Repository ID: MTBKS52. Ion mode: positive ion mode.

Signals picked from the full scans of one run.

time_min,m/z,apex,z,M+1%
7.37,141.963,6.1e1,-,-
7.38,149.949,1.7e1,-,-
7.40,110.022,5.3e1,-,-
7.40,125.959,6.1e0,-,-
7.41,141.957,5.4e1,-,-
7.41,111.526,1.8e1,-,-
7.42,102.040,8.1e0,-,-
7.42,110.523,6.6e0,-,-
7.43,111.984,1.7e1,-,-
7.43,101.044,1.0e1,-,-
7.43,115.980,7.5e0,-,-
7.43,231.037,5.0e0,-,-
7.44,100.508,2.0e1,-,-
7.44,101.079,5.5e0,-,-
7.46,158.003,2.9e1,-,-
7.46,139.973,1.1e1,-,-
7.48,143.041,9.1e0,-,-
7.48,148.975,6.1e0,-,-
7.50,112.013,6.1e1,-,-
7.50,184.982,2.6e1,-,-
7.50,160.987,6.7e0,-,-
7.51,111.521,2.4e1,-,-
7.51,102.026,1.6e1,-,-
7.51,112.511,7.1e0,-,-
7.52,249.037,6.1e0,-,-
7.53,165.126,2.1e1,-,-
7.53,129.040,9.4e0,-,-
7.54,130.008,1.6e1,-,-
7.54,115.964,1.1e1,-,-
7.58,102.517,4.1e0,-,-
7.60,100.508,2.4e1,-,-
7.60,301.245,1.6e1,-,-
7.61,101.036,7.1e0,-,-
7.61,147.063,4.8e0,-,-
7.62,112.524,1.1e1,-,-
7.63,140.962,7.1e0,-,-
7.63,101.060,7.1e0,-,-
7.64,101.065,6.4e0,-,-
7.64,128.953,4.5e1,-,-
7.64,176.965,9.2e0,-,-
7.66,241.874,1.7e1,-,-
7.66,143.046,9.1e0,-,-
7.67,111.521,2.2e1,-,-
7.67,155.000,1.7e1,-,-
7.68,133.098,8.1e0,-,-
7.69,327.135,7.1e0,-,-
7.69,139.028,1.5e1,-,-
7.70,238.063,6.9e1,-,-
7.70,143.961,1.3e1,-,-
7.71,141.960,4.3e1,-,-
7.71,480.255,1.0e1,-,-
7.73,125.984,5.1e0,-,-
7.74,159.966,1.9e1,-,-
7.75,102.091,1.1e1,-,-
7.75,115.958,6.1e0,-,-
7.76,171.995,2.6e1,-,-
7.77,201.003,1.3e1,-,-
7.78,128.960,6.2e1,-,-
7.78,111.981,2.5e1,-,-
7.78,199.997,1.6e1,-,-
7.79,156.969,2.6e1,-,-
7.79,111.520,2.0e1,-,-
7.80,141.962,7.9e1,-,-
7.80,110.020,4.7e1,-,-
7.81,113.968,4.8e1,-,-
7.82,114.964,7.0e0,-,-
7.83,128.954,3.6e1,-,-
7.84,102.098,4.3e0,-,-
7.86,111.524,2.0e1,-,-
7.86,140.986,8.6e0,-,-
7.86,116.984,3.0e0,-,-
7.87,100.506,1.8e1,-,-
7.89,182.979,3.1e1,-,-
7.91,129.054,7.5e0,-,-
7.91,102.091,6.1e0,-,-
7.91,641.266,6.1e0,-,-
7.94,550.302,7.2e1,-,-
7.94,679.258,3.7e1,-,-
7.94,102.027,9.4e0,-,-
7.94,487.297,6.1e0,-,-
7.95,639.252,4.6e1,-,-
7.95,153.971,7.1e0,-,-
7.96,149.970,1.6e1,-,-
7.97,605.296,2.2e1,-,-
7.98,184.985,3.4e1,-,-
7.98,159.961,2.2e1,-,-
7.99,141.964,6.7e1,-,-
8.00,547.287,3.1e1,-,-
8.01,140.001,1.6e1,-,-
8.02,184.978,2.8e1,-,-
8.02,236.952,2.3e1,-,-
8.03,155.989,1.0e1,-,-
8.03,144.989,7.1e0,-,-
8.06,112.018,7.6e1,-,-
8.06,145.941,1.7e1,-,-
8.07,141.963,6.6e1,-,-
8.08,126.978,6.1e0,-,-
8.08,131.968,1.2e1,-,-
8.09,111.981,1.4e1,-,-
8.09,186.005,6.5e0,-,-
8.10,114.968,1.3e1,-,-
8.10,115.980,6.1e0,-,-
8.11,112.520,2.1e1,-,-
8.12,158.008,4.3e1,-,-
8.13,100.507,3.0e1,-,-
8.13,139.017,1.3e1,-,-
8.13,112.959,1.0e1,-,-
8.15,113.967,4.3e1,-,-
8.15,144.991,6.1e0,-,-
8.16,169.986,1.9e1,-,-
8.16,172.988,1.6e1,-,-
8.17,171.991,3.3e1,-,-
8.18,110.019,5.5e1,-,-
8.18,128.957,4.6e1,-,-
8.18,274.860,8.1e0,-,-
8.19,111.981,2.2e1,-,-
8.19,115.968,1.2e1,-,-
8.19,111.521,2.8e1,-,-
8.20,243.883,1.2e1,-,-
8.21,128.945,2.5e1,-,-
8.22,158.001,3.0e1,-,-
8.23,282.907,7.4e0,-,-
8.24,102.095,5.9e0,-,-
8.25,182.981,4.2e1,-,-
8.25,139.989,2.0e1,-,-
8.26,115.962,1.3e1,-,-
8.27,154.991,3.0e1,-,-
8.28,228.198,3.7e1,-,-
8.29,112.515,1.1e1,-,-
8.29,113.013,1.7e1,-,-
8.29,140.957,8.0e0,-,-
8.31,101.042,5.1e0,-,-
8.31,109.015,5.1e0,-,-
8.33,141.961,6.1e1,-,-
8.34,128.953,3.9e1,-,-
8.35,112.017,8.3e1,-,-
8.35,159.964,2.2e1,-,-
8.35,200.947,4.3e0,-,-
8.35,179.091,3.0e0,-,-
8.36,145.976,8.1e0,-,-
8.37,102.031,1.5e1,-,-
8.39,153.992,1.4e1,-,-
8.39,165.062,4.1e0,-,-
8.40,155.005,2.3e1,-,-
8.40,199.985,2.2e1,-,-
8.40,141.963,6.5e1,-,-
8.41,147.960,9.5e0,-,-
8.42,114.973,1.3e1,-,-
8.43,145.936,1.3e1,-,-
8.43,102.023,9.1e0,-,-
8.44,102.007,8.1e0,-,-
8.45,112.507,6.2e0,-,-
8.45,102.509,4.1e0,-,-
8.46,165.979,9.1e0,-,-
8.46,221.045,5.1e0,-,-
8.47,169.975,2.1e1,-,-
8.47,202.967,5.1e0,-,-
8.47,237.927,5.1e0,-,-
8.48,149.949,1.1e1,-,-
8.48,101.521,5.1e0,-,-
8.49,128.954,4.5e1,-,-
8.50,172.984,2.0e1,-,-
8.52,239.894,6.1e0,-,-
8.54,119.061,5.1e0,-,-
8.54,151.958,4.1e0,-,-
8.55,113.016,1.4e1,-,-
8.55,111.765,2.6e0,-,-
8.56,101.007,7.1e0,-,-
8.57,113.967,5.8e1,-,-
8.57,158.002,3.0e1,-,-
8.57,111.978,1.3e1,-,-
8.57,110.510,4.1e0,-,-
8.57,131.970,8.0e0,-,-
8.58,185.980,6.1e0,-,-
8.58,167.993,4.1e0,-,-
8.59,114.014,4.1e0,-,-
8.60,213.895,3.0e0,-,-
8.62,110.019,6.3e1,-,-
8.62,127.962,6.1e0,-,-
8.62,100.509,2.4e1,-,-
8.62,172.977,2.1e1,-,-
8.62,102.011,1.2e1,-,-
8.64,141.965,7.3e1,-,-
8.64,153.012,4.1e0,-,-
8.65,129.033,8.1e0,-,-
8.66,112.528,1.1e1,-,-
8.66,253.896,6.1e0,-,-
8.67,125.975,8.3e0,-,-
8.68,102.046,5.1e0,-,-
8.69,141.961,7.1e1,-,-
8.69,111.524,2.6e1,-,-
8.70,119.055,6.4e0,-,-
8.70,114.988,6.1e0,-,-
8.71,128.956,5.6e1,-,-
8.71,115.974,7.1e0,-,-
8.72,139.021,1.6e1,-,-
8.73,158.003,2.7e1,-,-
8.73,139.987,1.5e1,-,-
8.73,147.052,5.1e0,-,-
8.75,144.976,8.1e0,-,-
8.75,170.989,6.1e0,-,-
8.75,314.890,6.1e0,-,-
8.77,202.961,4.1e0,-,-
8.78,303.895,1.6e1,-,-
8.78,142.994,7.1e0,-,-
8.79,115.960,6.1e0,-,-
8.80,115.981,7.1e0,-,-
8.81,111.521,2.5e1,-,-
8.81,111.979,1.7e1,-,-
8.81,153.980,1.6e1,-,-
8.81,165.978,9.1e0,-,-
8.81,137.972,4.1e0,-,-
8.83,182.978,4.1e1,-,-
8.83,143.957,2.0e1,-,-
8.84,128.952,4.3e1,-,-
8.84,155.004,1.2e1,-,-
8.84,131.969,6.6e0,-,-
8.86,243.877,1.1e1,-,-
8.86,130.012,9.1e0,-,-
8.87,110.513,6.2e0,-,-
8.88,234.961,1.0e1,-,-
8.88,260.883,5.3e0,-,-
8.89,171.996,2.9e1,-,-
8.92,159.961,2.7e1,-,-
8.95,130.007,1.0e1,-,-
8.97,145.950,1.8e1,-,-
8.97,140.006,1.0e1,-,-
8.98,110.020,6.4e1,-,-
8.98,156.951,9.1e0,-,-
8.98,125.966,8.1e0,-,-
8.99,100.505,2.1e1,-,-
8.99,102.507,8.1e0,-,-
8.99,127.968,5.1e0,-,-
9.00,139.020,1.3e1,-,-
9.00,112.516,1.3e1,-,-
9.02,171.994,3.4e1,-,-
9.02,115.971,8.1e0,-,-
9.05,113.966,4.7e1,-,-
9.05,102.097,1.3e1,-,-
9.06,128.957,5.1e1,-,-
9.06,486.091,4.8e1,-,-
9.06,140.996,1.3e1,-,-
9.07,105.074,4.6e1,-,-
9.08,158.004,2.7e1,-,-
9.09,149.967,1.2e1,-,-
9.09,147.950,8.6e0,-,-
9.10,100.510,3.0e1,-,-
9.10,242.865,8.1e0,-,-
9.11,121.068,5.4e1,-,-
9.11,110.017,4.7e1,-,-
9.11,115.971,1.3e1,-,-
9.12,223.039,8.0e0,-,-
9.14,172.979,2.1e1,-,-
9.16,105.071,5.0e1,-,-
9.16,469.139,5.1e0,-,-
9.17,121.063,3.8e1,-,-
9.17,223.042,9.1e0,-,-
9.18,241.884,2.5e1,-,-
9.18,489.097,1.7e1,-,-
9.19,141.963,7.0e1,-,-
9.19,419.221,6.3e1,-,-
9.19,129.955,6.4e0,-,-
9.23,114.014,6.7e0,-,-
9.23,117.930,6.1e0,-,-
9.23,128.954,4.7e1,-,-
9.23,246.938,5.1e0,-,-
9.25,110.021,5.9e1,-,-
9.26,111.520,3.2e1,-,-
9.26,157.043,6.1e0,-,-
9.28,113.967,4.0e1,-,-
9.28,140.957,7.7e0,-,-
9.28,119.058,6.0e0,-,-
9.30,113.010,1.8e1,-,-
9.30,145.925,7.1e0,-,-
9.31,100.510,2.7e1,-,-
9.31,254.892,5.4e0,-,-
9.33,110.016,5.2e1,-,-
9.34,112.964,1.6e1,-,-
9.34,117.963,6.1e0,-,-
9.35,102.028,1.2e1,-,-
9.35,102.009,7.1e0,-,-
9.38,158.006,3.1e1,-,-
9.38,142.973,1.3e1,-,-
9.38,282.924,9.3e0,-,-
9.39,117.931,5.0e0,-,-
9.39,141.965,7.2e1,-,-
9.39,147.043,6.1e0,-,-
9.40,112.525,1.4e1,-,-
9.41,141.004,1.7e1,-,-
9.41,111.977,8.5e0,-,-
9.42,147.049,5.8e0,-,-
9.43,156.977,3.4e1,-,-
9.43,199.995,1.4e1,-,-
9.44,174.963,3.0e0,-,-
9.46,139.978,1.4e1,-,-
9.47,119.050,4.1e0,-,-
9.48,130.973,8.0e1,-,-
9.48,391.273,7.1e0,-,-
9.49,128.958,4.1e1,-,-
9.50,143.954,3.0e1,-,-
9.50,130.010,9.3e0,-,-
9.51,109.513,4.1e0,-,-
9.52,100.507,3.0e1,-,-
9.52,241.876,2.9e1,-,-
9.53,113.020,1.8e1,-,-
9.53,117.949,6.9e0,-,-
9.54,112.960,1.2e1,-,-
9.54,146.970,4.1e0,-,-
9.57,145.951,1.7e1,-,-
9.57,201.009,1.1e1,-,-
9.59,100.511,3.5e1,-,-
9.59,171.992,2.8e1,-,-
9.60,141.960,6.7e1,-,-
9.60,158.004,2.9e1,-,-
9.60,156.982,1.7e1,-,-
9.60,187.980,7.1e0,-,-
9.61,128.955,4.2e1,-,-
9.61,149.947,1.1e1,-,-
9.61,111.525,3.8e1,-,-
9.62,110.018,5.9e1,-,-
9.62,119.055,3.0e0,-,-
9.63,159.969,2.8e1,-,-
9.63,165.983,1.3e1,-,-
9.63,115.965,1.1e1,-,-
9.64,147.971,7.5e0,-,-
9.65,169.976,1.9e1,-,-
9.65,153.994,1.2e1,-,-
9.65,100.008,8.1e0,-,-
9.67,142.972,1.1e1,-,-
9.68,157.997,2.9e1,-,-
9.68,102.092,8.1e0,-,-
9.69,284.933,1.1e1,-,-
9.72,101.072,1.4e1,-,-
9.72,110.521,7.5e0,-,-
9.72,129.061,5.1e0,-,-
9.72,109.024,6.1e0,-,-
9.76,102.008,9.1e0,-,-
9.77,154.980,2.0e1,-,-
9.77,157.024,8.7e0,-,-
9.79,110.524,9.3e0,-,-
9.80,141.964,7.4e1,-,-
9.80,145.944,1.9e1,-,-
9.80,165.979,8.1e0,-,-
9.81,184.986,5.3e1,-,-
9.81,128.956,4.3e1,-,-
9.82,111.520,3.3e1,-,-
9.82,155.007,2.1e1,-,-
9.82,282.912,2.0e1,-,-
9.83,113.016,1.5e1,-,-
9.83,143.964,2.6e1,-,-
9.84,144.976,8.1e0,-,-
9.85,110.020,6.8e1,-,-
9.85,140.989,1.4e1,-,-
9.85,111.981,1.3e1,-,-
9.86,114.016,4.1e0,-,-
9.88,101.008,4.1e0,-,-
9.88,199.988,1.5e1,-,-
9.89,128.952,3.8e1,-,-
9.89,159.967,2.8e1,-,-
9.89,110.510,4.1e0,-,-
9.90,188.972,5.1e0,-,-
9.91,182.982,2.8e1,-,-
9.91,102.035,1.4e1,-,-
9.91,102.508,8.1e0,-,-
9.93,304.877,7.1e0,-,-
9.94,153.988,1.2e1,-,-
9.94,110.528,6.1e0,-,-
9.95,143.965,2.5e1,-,-
9.96,171.996,2.3e1,-,-
9.98,111.519,3.1e1,-,-
9.99,113.966,4.6e1,-,-
10.01,141.004,1.9e1,-,-
10.02,139.994,2.5e1,-,-
10.03,182.978,3.8e1,-,-
10.04,154.994,3.0e1,-,-
10.05,171.993,1.9e1,-,-
10.08,159.967,2.1e1,-,-
10.10,172.982,1.9e1,-,-
10.10,204.978,6.1e0,-,-
10.10,184.990,6.0e1,-,-
10.10,111.117,5.1e0,-,-
10.11,100.510,3.3e1,-,-
10.11,446.273,1.2e1,-,-
10.12,111.524,3.4e1,-,-
10.12,112.517,2.1e1,-,-
10.13,115.963,1.4e1,-,-
10.15,185.989,8.1e0,-,-
10.15,102.519,5.2e0,-,-
10.16,130.969,8.5e1,-,-
10.16,172.971,1.7e1,-,-
10.16,201.006,1.4e1,-,-
10.17,101.508,6.1e0,-,-
10.18,112.972,6.1e0,-,-
10.19,143.964,3.0e1,-,-
10.20,101.047,7.4e0,-,-
10.21,241.885,3.2e1,-,-
10.21,113.005,9.7e0,-,-
10.21,446.244,1.7e1,-,-
10.21,236.950,1.1e1,-,-
10.22,113.963,4.7e1,-,-
